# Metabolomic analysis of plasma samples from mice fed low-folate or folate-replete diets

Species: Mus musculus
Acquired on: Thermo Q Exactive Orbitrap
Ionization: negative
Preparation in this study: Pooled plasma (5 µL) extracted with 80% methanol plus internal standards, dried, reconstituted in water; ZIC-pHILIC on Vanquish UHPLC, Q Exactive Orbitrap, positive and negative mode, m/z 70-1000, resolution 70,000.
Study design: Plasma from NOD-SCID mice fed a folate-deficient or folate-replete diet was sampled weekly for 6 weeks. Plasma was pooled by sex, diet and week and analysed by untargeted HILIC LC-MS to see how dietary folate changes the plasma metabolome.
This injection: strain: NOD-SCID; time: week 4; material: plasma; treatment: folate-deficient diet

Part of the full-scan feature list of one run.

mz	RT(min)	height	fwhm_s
853.714	17.98	2.5e4	7
453.851	18.00	1.5e5	23
803.407	18.00	7.6e4	17
767.753	18.00	6.7e4	21
162.952	18.00	6.5e4	12
896.041	18.00	5.1e4	13
966.352	18.00	4.2e4	14
134.986	18.00	4.0e4	26
614.805	18.00	3.8e4	21
817.401	18.00	3.6e4	21
732.762	18.00	2.9e4	7
874.705	18.00	2.9e4	9
76.200	18.00	2.2e4	18
141.056	18.00	2.0e4	10
82.087	18.00	1.9e4	11
97.041	18.00	1.9e4	24
908.708	18.02	1.8e5	19
838.398	18.02	8.4e4	15
864.724	18.02	7.7e4	24
966.018	18.02	7.0e4	9
860.388	18.02	6.9e4	18
874.053	18.02	6.7e4	11
790.077	18.02	4.8e4	20
909.039	18.02	4.8e4	17
122.972	18.02	4.5e4	13
726.751	18.02	3.8e4	19
296.920	18.02	2.9e4	9
480.854	18.02	2.7e4	14
99.007	18.02	2.1e4	18
149.097	18.02	1.9e4	15
82.975	18.04	9.9e4	6
368.385	18.04	9.8e4	25
944.028	18.04	8.7e4	13
91.640	18.04	5.9e4	19
171.961	18.04	5.5e4	12
719.099	18.04	4.4e4	19
295.406	18.04	3.8e4	26
124.002	18.04	3.4e4	11
389.878	18.04	3.3e4	7
931.028	18.04	3.3e4	18
